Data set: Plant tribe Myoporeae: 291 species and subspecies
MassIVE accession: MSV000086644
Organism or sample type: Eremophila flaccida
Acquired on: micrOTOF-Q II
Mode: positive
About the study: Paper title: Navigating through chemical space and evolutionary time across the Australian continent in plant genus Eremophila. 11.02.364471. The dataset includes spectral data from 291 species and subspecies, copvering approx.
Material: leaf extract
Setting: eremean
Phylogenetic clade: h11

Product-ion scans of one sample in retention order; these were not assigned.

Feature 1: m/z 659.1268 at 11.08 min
107.0713 53
149.0617 108
163.0796 88
169.0118 167
213.0564 54
241.0488 103
269.0420 999
270.0481 188
271.0580 64
287.0530 70
289.0799 55
297.0400 81
316.9995 68
329.0695 69
331.0886 178
357.0614 85
391.0513 54
419.0394 62
420.0247 56
427.0751 67
437.0459 122
451.0500 52
479.0607 50
581.1034 157

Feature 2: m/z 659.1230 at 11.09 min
149.0590 53
163.0745 64
169.0135 106
241.0739 57
259.0580 44
269.0432 999
270.0482 181
271.0657 89
287.0481 83
287.0942 85
329.0714 80
331.0851 67
391.0511 46
419.0236 45
451.0567 79
479.0845 71
487.1139 45
512.1095 41
529.1500 56
581.0980 151

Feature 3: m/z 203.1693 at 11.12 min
67.0542 224
69.0697 158
77.0369 79
79.0550 425
81.0694 738
83.0830 71
91.0538 278
93.0696 999
94.0734 46
95.0863 472
105.0701 284
107.0856 759
109.1003 224
119.0881 200
121.1040 226
123.1166 702
131.0883 72
133.1033 103
135.1162 395
147.1189 79
149.1321 455
163.1487 41

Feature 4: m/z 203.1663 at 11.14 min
67.0547 206
69.0704 200
74.0142 55
77.0373 117
79.0557 205
81.0689 993
91.0540 321
93.0707 687
94.0808 48
95.0857 436
105.0446 57
105.0695 333
107.0851 999
109.1005 296
115.1233 51
119.0871 224
121.1015 222
123.1173 697
131.0868 90
133.1016 128
135.1167 475
145.1005 98
147.1171 195
148.1200 70
149.1317 461
188.1635 51

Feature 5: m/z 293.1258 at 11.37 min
117.0320 73
145.0284 535
146.0317 72
149.0605 73
177.0549 999
178.0574 137

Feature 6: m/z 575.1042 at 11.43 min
91.0522 51
107.0503 314
108.0519 43
283.0744 43
311.0470 52
323.0577 999
323.1950 76
324.0584 287
325.0551 52
341.0669 49
411.0813 264
412.0784 123

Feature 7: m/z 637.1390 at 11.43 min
131.0493 73
209.0114 155
241.0519 144
267.1521 45
283.0535 89
283.0927 64
293.0478 66
311.0526 999
312.0597 123
313.0475 54
329.0651 286
371.0749 121
413.1020 47
431.1130 81

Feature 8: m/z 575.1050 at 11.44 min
79.0516 50
91.0540 48
107.0483 360
311.0558 43
323.0557 999
324.0558 285
341.0624 57
411.0859 241
412.0893 116

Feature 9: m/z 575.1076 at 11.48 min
107.0498 315
283.0577 41
323.0558 999
324.0574 226
341.0714 54
411.0884 342
412.0871 70

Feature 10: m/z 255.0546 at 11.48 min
68.9963 80
69.0692 94
103.0541 249
105.0355 83
131.0482 598
147.1208 85
153.0183 999
154.0172 96
175.1597 101

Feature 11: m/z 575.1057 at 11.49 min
107.0497 295
283.0538 43
323.0556 999
324.0571 199
411.0867 248
412.0900 112

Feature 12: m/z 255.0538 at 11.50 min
103.0560 211
129.0349 49
131.0507 223
147.0417 46
153.0177 999
154.0208 79
209.0542 44
239.0784 47

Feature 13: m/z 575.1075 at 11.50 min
107.0501 313
283.0609 46
323.0552 999
324.0553 180
411.0879 348
412.0839 103

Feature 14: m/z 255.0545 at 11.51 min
67.0162 77
68.9963 68
103.0550 196
105.0330 46
129.0284 45
131.0485 232
147.0427 41
153.0184 999
154.0251 48
209.0606 46

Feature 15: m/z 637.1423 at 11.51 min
107.0496 50
131.0470 81
209.0072 149
211.0316 47
241.0472 50
267.0534 41
269.0491 61
283.0719 98
293.0428 75
311.0533 999
312.0553 301
313.0688 47
327.0891 45
329.0690 258
330.0819 48
371.0842 120
413.1054 64
419.1017 44
431.1109 60

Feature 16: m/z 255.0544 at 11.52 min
67.0175 70
68.9965 52
103.0534 203
105.0347 60
129.0342 64
131.0503 168
147.0453 81
153.0187 999
154.0241 65
209.0573 63

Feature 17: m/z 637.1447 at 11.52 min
131.0496 73
189.0500 55
209.0090 117
227.0202 48
241.0510 76
269.0474 73
271.0600 42
283.0609 92
293.0400 73
311.0547 999
312.0612 158
313.0568 41
329.0675 264
330.0699 52
371.0796 124
431.1172 60

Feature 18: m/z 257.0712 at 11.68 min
103.0545 85
131.0490 210
153.0182 534
255.0657 999

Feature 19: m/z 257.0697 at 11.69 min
103.0540 145
131.0490 418
153.0182 999
154.0220 61
255.0654 788

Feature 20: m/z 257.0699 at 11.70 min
103.0542 155
131.0491 432
153.0182 999
154.0219 68
255.0652 407

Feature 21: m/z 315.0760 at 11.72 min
91.0553 66
103.0533 76
149.0214 177
153.0195 999
154.0194 97
169.0150 65
199.0748 491
200.0804 75
227.0712 370
228.0766 53
255.0624 359
273.0779 98

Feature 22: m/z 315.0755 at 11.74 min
114.0704 41
149.0226 185
150.0290 50
153.0185 999
169.0129 42
199.0741 415
200.0756 46
227.0699 511
228.0650 75
255.0626 406
256.0680 103
273.0725 179
274.0708 52

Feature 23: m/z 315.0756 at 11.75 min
91.0538 70
103.0530 54
149.0237 178
153.0171 999
154.0142 74
199.0749 333
200.0758 49
227.0735 438
228.0752 68
255.0647 282
256.0658 92
273.0776 69

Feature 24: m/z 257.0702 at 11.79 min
103.0542 146
131.0490 438
153.0181 999
154.0213 67

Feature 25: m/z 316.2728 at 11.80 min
60.0436 191
69.0682 61
71.0957 44
81.0671 49
91.0551 105
95.0866 47
103.0576 65
109.1004 62
121.0980 45
135.1160 67
149.0247 147
150.0444 40
153.0190 999
154.0241 86
199.0740 435
200.0775 60
227.0707 543
228.0670 74
255.0685 328
256.0697 68
273.0790 97
302.0515 48

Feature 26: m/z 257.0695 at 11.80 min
103.0540 150
131.0489 434
153.0180 999
154.0212 66

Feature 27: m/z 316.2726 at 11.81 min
60.0448 166
67.0511 89
95.0838 147
103.0538 79
105.0359 50
121.1158 52
127.0346 55
149.0221 337
153.0177 999
154.0201 86
183.1214 50
199.0770 254
200.0766 58
203.1846 77
227.0695 451
228.0716 170
255.0672 318
255.1085 142
256.0638 136
262.2569 59
273.0742 56
295.0417 70
298.2822 46
302.0493 61
305.9846 47

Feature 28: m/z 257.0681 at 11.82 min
103.0544 144
131.0490 438
153.0181 999
154.0213 65

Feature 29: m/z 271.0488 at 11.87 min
105.0330 992
151.0758 333
153.0173 999
165.0145 464
168.0052 908
168.9929 425
183.0263 483
197.0488 692
234.1642 359
241.0482 510

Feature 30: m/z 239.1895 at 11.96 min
67.0530 125
69.0679 50
71.0487 60
79.0539 166
81.0697 267
83.0849 51
85.0657 47
91.0551 173
93.0697 381
94.0728 42
95.0859 412
105.0693 519
106.0755 41
107.0852 999
108.0895 120
109.1022 308
119.0839 296
121.1003 271
123.1196 78
133.1001 224
135.1185 78
147.1156 642
149.1267 53
161.1336 182
163.1475 418
164.1508 83
203.1816 310

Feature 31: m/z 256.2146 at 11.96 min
103.0541 175
131.0489 432
153.0181 999
154.0211 74

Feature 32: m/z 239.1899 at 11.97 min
67.0543 138
69.0687 91
71.0477 115
79.0526 234
81.0681 302
83.0866 70
85.0637 69
91.0531 288
93.0699 272
94.0737 44
95.0871 399
96.0879 77
97.0988 41
105.0702 763
106.0690 65
107.0866 999
108.0882 112
109.1019 599
119.0847 332
120.0873 69
121.1013 256
123.1182 163
124.1227 58
133.1036 348
135.1172 185
147.1172 770
148.1223 152
149.1314 42
151.1132 54
159.1147 56
161.1302 193
163.1472 469
164.1517 62
175.1493 56
203.1798 323
204.1814 42

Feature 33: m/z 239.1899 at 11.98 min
67.0537 95
69.0701 101
71.0491 48
79.0541 212
81.0692 229
83.0854 80
85.0633 62
91.0527 209
93.0697 311
95.0863 373
96.0871 43
105.0694 696
106.0784 65
107.0862 999
109.1017 572
110.1016 60
119.0861 367
120.0920 73
121.0994 346
123.1160 155
131.0851 60
133.1026 229
135.1155 209
147.1166 881
148.1203 67
161.1305 184
163.1496 398
164.1546 76
203.1796 235
204.1820 108

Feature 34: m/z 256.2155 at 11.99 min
103.0543 159
107.0835 45
131.0489 442
132.0520 41
153.0182 999
154.0221 80

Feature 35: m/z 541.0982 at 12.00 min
91.0550 45
233.0048 59
258.9872 999
259.0973 64
259.9948 195
276.9981 447
333.0391 53
351.0635 50
352.0743 47
361.0360 111
379.0440 696
380.0506 160

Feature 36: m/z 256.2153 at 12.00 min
103.0539 134
131.0488 457
153.0179 999
154.0240 56

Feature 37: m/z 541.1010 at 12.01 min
91.0518 45
233.0151 80
234.0154 51
258.9854 999
259.9911 193
277.0021 351
361.0366 128
362.0365 49
379.0449 799
380.0524 128
421.0587 46
422.1254 45
432.1727 46

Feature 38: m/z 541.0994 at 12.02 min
233.0198 48
258.9865 999
260.0049 48
276.9987 307
277.9924 51
361.0354 97
379.0436 549
380.0471 101

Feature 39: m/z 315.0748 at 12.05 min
91.0539 41
149.0236 383
153.0183 664
154.0203 48
199.0768 742
200.0791 133
227.0699 999
228.0767 124
255.0666 327
256.0682 69
273.0748 114

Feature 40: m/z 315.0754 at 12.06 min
91.0545 42
149.0235 351
153.0181 669
154.0224 47
199.0755 843
200.0789 109
227.0698 999
228.0738 135
255.0650 370
256.0691 59
273.0757 122
